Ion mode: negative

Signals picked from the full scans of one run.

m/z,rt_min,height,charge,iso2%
170.834,11.06,6.5e1,-,-
197.807,11.14,8.7e1,-,-
195.811,11.32,7.0e1,-,-
197.810,11.35,7.6e1,-,-
170.833,11.48,6.5e1,-,-
265.145,11.56,2.0e2,-,-
197.808,11.95,7.8e1,-,-
170.833,12.04,6.9e1,-,-
172.831,12.20,6.6e1,-,-
197.809,12.30,6.6e1,-,-
170.833,12.34,8.1e1,-,-
172.830,12.41,7.5e1,-,-
168.833,12.86,6.5e1,-,-
263.163,13.19,1.1e2,-,-
485.280,13.20,9.5e1,-,-
168.836,13.28,7.2e1,-,-
485.285,13.28,6.8e1,-,-
485.279,13.34,6.5e1,-,-
172.830,13.60,1.0e2,-,-
168.834,13.61,7.2e1,-,-
168.837,13.77,6.9e1,-,-
168.834,13.82,6.4e1,-,-
172.829,13.86,7.5e1,-,-
168.833,13.95,6.6e1,-,-
172.827,14.08,7.8e1,-,-
172.830,14.15,1.0e2,-,-
170.832,14.36,1.1e2,-,-
168.836,14.54,7.1e1,-,-
655.423,14.60,1.1e2,1,-
405.266,14.62,7.5e1,-,-
134.894,14.98,6.4e1,-,-
134.890,15.09,8.0e1,-,-
172.830,15.09,7.1e1,-,-
134.890,15.18,7.7e1,-,-
395.255,15.22,1.0e2,-,-
117.925,15.39,7.2e1,-,-
263.161,15.42,7.3e1,-,-
134.892,15.46,7.8e1,-,-
116.924,15.52,3.2e2,-,-
627.437,15.53,9.0e1,1,-
134.890,15.53,6.8e1,-,-
887.676,15.53,6.4e1,-,-
263.162,15.53,6.4e1,1,-
381.277,15.64,7.9e1,-,-
263.165,15.68,6.6e1,-,-
902.674,15.70,8.5e1,-,-
492.101,15.70,6.8e1,-,-
199.852,15.71,6.4e1,-,-
197.809,15.76,7.3e1,-,-
887.682,15.81,6.7e1,-,-
902.666,15.82,9.6e1,-,-
492.108,15.82,8.4e1,1,104
494.097,15.83,8.2e1,-,-
887.695,15.85,7.0e1,-,-
409.271,15.86,6.8e1,1,-
117.925,15.88,6.8e1,-,-
263.162,15.91,6.5e1,-,-
902.671,15.92,1.5e2,-,-
467.312,15.96,4.1e2,1,-
453.329,15.97,8.5e1,-,-
160.840,16.00,9.9e1,-,-
887.684,16.00,8.3e1,1,-
903.671,16.04,9.0e1,-,-
263.164,16.04,6.6e1,-,-
655.502,16.05,1.5e2,1,-
887.674,16.08,7.8e1,-,-
200.855,16.08,6.5e1,-,-
467.321,16.09,1.2e2,-,-
481.328,16.19,1.4e2,1,-
481.323,16.20,1.3e2,1,-
810.364,16.21,1.1e2,1,-
684.502,16.22,4.9e2,1,-
627.435,16.24,7.7e1,1,-
809.366,16.24,7.3e1,-,-
683.498,16.25,9.6e2,-,-
903.670,16.25,9.8e1,-,-
808.365,16.27,1.3e2,-,-
162.836,16.29,1.0e2,-,-
887.674,16.29,8.1e1,-,-
845.604,16.30,6.8e1,-,-
263.162,16.30,6.6e1,-,-
902.672,16.31,2.2e2,1,-
453.335,16.31,6.5e1,-,-
572.422,16.33,1.8e3,1,10
903.670,16.33,9.6e1,-,-
901.669,16.35,3.0e2,-,-
162.838,16.35,1.3e2,-,-
197.806,16.38,1.4e2,-,-
405.265,16.39,1.5e2,1,-
451.330,16.39,8.0e1,-,-
195.809,16.40,1.2e2,-,-
481.327,16.40,8.4e1,-,-
199.804,16.41,8.6e1,-,-
465.341,16.41,7.1e1,-,-
423.323,16.43,1.1e2,1,-
160.841,16.44,1.3e2,-,-
495.307,16.45,6.8e2,1,-
685.507,16.45,8.5e1,-,-
712.496,16.46,6.5e1,-,-
199.805,16.47,7.3e1,-,-
873.667,16.48,6.9e1,-,-
465.339,16.49,7.3e1,-,-
481.324,16.49,6.5e1,-,-
711.492,16.52,1.2e2,-,-
523.340,16.53,2.1e2,1,-
613.453,16.53,8.3e1,-,-
451.313,16.58,1.4e3,1,-
873.676,16.59,7.2e1,1,-
903.676,16.60,9.5e1,-,-
523.345,16.61,8.8e1,-,-
467.344,16.62,2.3e2,-,-
713.486,16.65,7.2e1,-,-
873.663,16.66,7.4e1,-,-
112.984,16.67,8.8e1,-,-
1049.795,16.70,1.4e2,-,-
495.319,16.72,1.1e2,-,-
509.333,16.73,8.7e1,-,-
465.334,16.76,9.3e1,1,-
916.666,16.77,8.4e1,1,-
698.504,16.78,7.1e1,-,-
713.501,16.79,7.4e1,-,-
698.515,16.81,9.0e1,-,-
671.502,16.81,8.5e1,-,-
929.685,16.82,6.6e1,-,-
573.431,16.84,1.2e2,1,-
452.326,16.84,1.0e2,-,-
683.501,16.85,2.3e2,-,-
670.513,16.85,7.4e1,-,-
1051.787,16.85,7.8e1,-,-
888.675,16.85,7.1e1,-,-
901.671,16.87,2.1e2,-,-
495.314,16.87,1.0e2,-,-
263.164,16.88,8.7e1,-,-
685.489,16.88,7.1e1,-,-
437.336,16.90,7.3e2,1,-
1063.786,16.90,1.2e2,-,-
452.323,16.92,6.4e1,-,-
577.439,16.96,8.0e1,-,-
197.806,16.97,1.1e2,-,-
437.337,17.00,2.6e2,-,-
495.339,17.02,3.2e2,1,-
481.334,17.02,6.9e1,-,-
903.681,17.04,7.4e1,-,-
859.585,17.04,7.2e1,-,-
929.683,17.04,6.5e1,1,-
466.334,17.05,9.7e2,1,6
197.808,17.05,1.1e2,-,-
585.361,17.05,7.5e1,-,-
1049.787,17.06,2.2e2,1,38
1063.781,17.06,1.4e2,-,-
1135.827,17.06,8.9e1,-,-
713.496,17.06,6.8e1,-,-
452.401,17.07,1.3e2,-,-
1133.833,17.07,7.2e1,-,-
697.506,17.07,2.9e2,1,103
479.312,17.08,5.9e2,1,-
902.675,17.08,1.4e2,1,30
916.676,17.11,1.2e2,-,-
195.810,17.11,1.0e2,-,-
1119.834,17.11,6.4e1,-,-
677.422,17.12,6.7e1,-,-
1136.842,17.12,6.7e1,-,-
481.326,17.13,7.0e2,1,9
115.915,17.14,4.5e2,-,-
100.930,17.14,2.6e2,-,-
888.689,17.17,6.8e1,-,-
144.922,17.17,6.4e1,-,-
527.444,17.17,3.1e2,1,15
572.416,17.17,1.6e2,-,-
571.374,17.17,8.5e1,-,-
451.346,17.18,8.0e2,-,-
452.356,17.18,2.9e2,-,-
572.425,17.19,1.5e2,-,-
263.164,17.21,7.9e1,-,-
685.493,17.22,7.6e1,-,-
1063.789,17.23,1.5e2,-,-
684.505,17.23,8.8e1,-,-
669.516,17.23,9.1e2,1,18
684.496,17.23,7.2e1,-,-
1077.774,17.23,6.9e1,-,-
479.339,17.24,2.4e2,1,-
467.326,17.24,9.1e1,-,-
263.163,17.28,7.3e1,-,-
195.807,17.28,9.2e1,-,-
199.803,17.28,7.1e1,-,-
719.636,17.29,6.6e1,-,-
698.499,17.29,6.5e1,-,-
466.340,17.30,8.2e1,-,-
919.677,17.31,7.5e1,1,-
572.429,17.32,1.2e2,-,-
1119.818,17.33,6.4e1,-,-
197.806,17.34,1.3e2,-,-
917.673,17.35,1.5e2,-,-
671.509,17.36,6.7e1,-,-
1135.837,17.36,6.6e1,-,-
713.509,17.37,6.5e1,1,-
697.509,17.38,3.6e2,1,-
909.720,17.38,8.0e1,-,-
573.436,17.38,7.1e1,-,-
991.731,17.38,6.3e1,-,-
900.661,17.39,7.0e1,-,-
901.671,17.39,2.9e2,-,-
200.855,17.39,1.2e2,-,-
195.810,17.39,1.0e2,-,-
889.671,17.39,7.8e1,-,-
1051.783,17.39,6.3e1,-,-
467.316,17.40,1.7e2,-,-
903.675,17.40,1.0e2,-,-
915.661,17.41,4.1e2,1,-
481.332,17.41,1.2e2,1,-
572.428,17.42,1.3e2,-,-
899.649,17.42,1.0e2,-,-
263.163,17.42,7.9e1,-,-
685.506,17.42,7.6e1,-,-
451.329,17.43,1.3e2,-,-
162.839,17.45,9.4e1,-,-
888.667,17.46,1.7e2,-,-
885.668,17.47,3.9e2,1,78
263.167,17.48,7.7e1,-,-
910.727,17.48,6.5e1,1,-
917.663,17.49,2.1e2,1,-
899.658,17.49,7.6e1,-,-
871.655,17.50,1.1e2,1,-
199.802,17.50,6.6e1,-,-
698.507,17.51,8.8e1,-,-
929.684,17.51,8.5e1,-,-
909.726,17.51,7.7e1,-,-
1077.775,17.51,7.2e1,-,-
991.716,17.51,7.0e1,-,-
263.163,17.52,7.2e1,-,-
465.355,17.53,2.5e2,1,-
929.668,17.54,9.1e1,1,62
903.683,17.56,1.0e2,-,-
873.661,17.56,7.8e1,-,-
713.511,17.56,6.8e1,-,-
669.487,17.57,6.3e2,1,17
451.332,17.59,9.7e1,-,-
134.863,17.60,1.9e2,-,-
685.515,17.61,2.4e2,1,-
132.867,17.61,1.8e2,-,-
123.901,17.61,9.3e1,-,-
223.798,17.61,9.3e1,-,-
200.854,17.61,8.3e1,-,-
125.900,17.61,8.0e1,-,-
529.421,17.61,1.9e2,1,-
136.863,17.61,7.7e1,-,-
885.660,17.62,1.4e2,-,-
901.680,17.65,3.2e2,-,-
465.334,17.65,2.1e2,-,-
481.325,17.65,7.4e1,-,-
437.339,17.65,7.0e1,-,-
136.889,17.67,2.2e2,1,-
909.725,17.67,8.1e1,-,-
134.889,17.67,4.1e2,-,-
719.465,17.68,1.0e2,-,-
916.685,17.69,1.2e2,-,-
451.327,17.69,1.0e2,1,-
697.477,17.70,1.3e3,1,16
263.160,17.70,6.8e1,-,-
902.680,17.72,2.1e2,-,-
1050.785,17.72,6.4e1,-,-
719.476,17.72,7.2e1,-,-
573.431,17.72,7.1e1,-,-
910.718,17.72,6.4e1,-,-
613.425,17.74,1.3e2,1,-
135.894,17.78,8.4e1,-,-
684.511,17.78,7.9e1,-,-
887.680,17.78,3.0e2,1,30
451.335,17.78,1.2e2,1,-
199.850,17.78,7.6e1,-,-
197.809,17.78,6.7e1,-,-
903.685,17.79,1.2e2,-,-
328.751,17.82,8.2e2,-,-
102.908,17.82,5.3e2,-,-
146.899,17.82,4.9e2,-,-
484.697,17.82,4.1e2,-,-
142.867,17.82,7.4e1,-,-
139.872,17.82,7.2e1,-,-
170.827,17.83,1.2e3,-,-
172.825,17.83,1.0e3,-,-
168.832,17.83,8.7e2,-,-
324.754,17.83,8.5e2,-,-
174.826,17.83,5.6e2,-,-
112.984,17.83,1.1e2,-,-
137.873,17.83,9.8e1,-,-
171.837,17.83,8.8e1,-,-
173.832,17.83,8.6e1,-,-
141.868,17.84,7.7e1,-,-
304.706,17.85,1.1e2,-,-
241.794,17.85,1.1e2,-,-
195.796,17.86,1.1e3,-,-
199.794,17.86,9.1e2,-,-
164.831,17.86,5.0e2,-,-
201.799,17.86,3.3e2,-,-
134.893,17.86,1.5e2,-,-
198.810,17.86,7.0e1,-,-
196.815,17.86,6.8e1,-,-
162.828,17.87,9.7e2,-,-
158.846,17.87,1.7e2,-,-
193.813,17.87,1.6e2,-,-
269.740,17.88,1.1e2,-,-
267.742,17.88,8.3e1,-,-
125.872,17.90,1.7e2,-,-
128.877,17.90,7.0e1,-,-
279.762,17.90,6.7e1,-,-
127.870,17.91,1.2e2,-,-
126.880,17.91,1.1e2,-,-
136.871,17.95,7.7e1,-,-
180.897,17.95,7.3e1,-,-
134.873,17.95,6.9e1,-,-
136.909,17.97,6.7e1,-,-
190.926,18.00,9.0e1,-,-
262.856,18.00,8.3e1,-,-
102.948,18.02,1.1e2,-,-
217.860,18.02,8.5e1,-,-
146.936,18.02,8.4e1,-,-
263.864,18.03,9.4e1,-,-
307.852,18.03,9.3e1,-,-
173.869,18.03,7.7e1,-,-
173.871,18.05,6.6e1,-,-
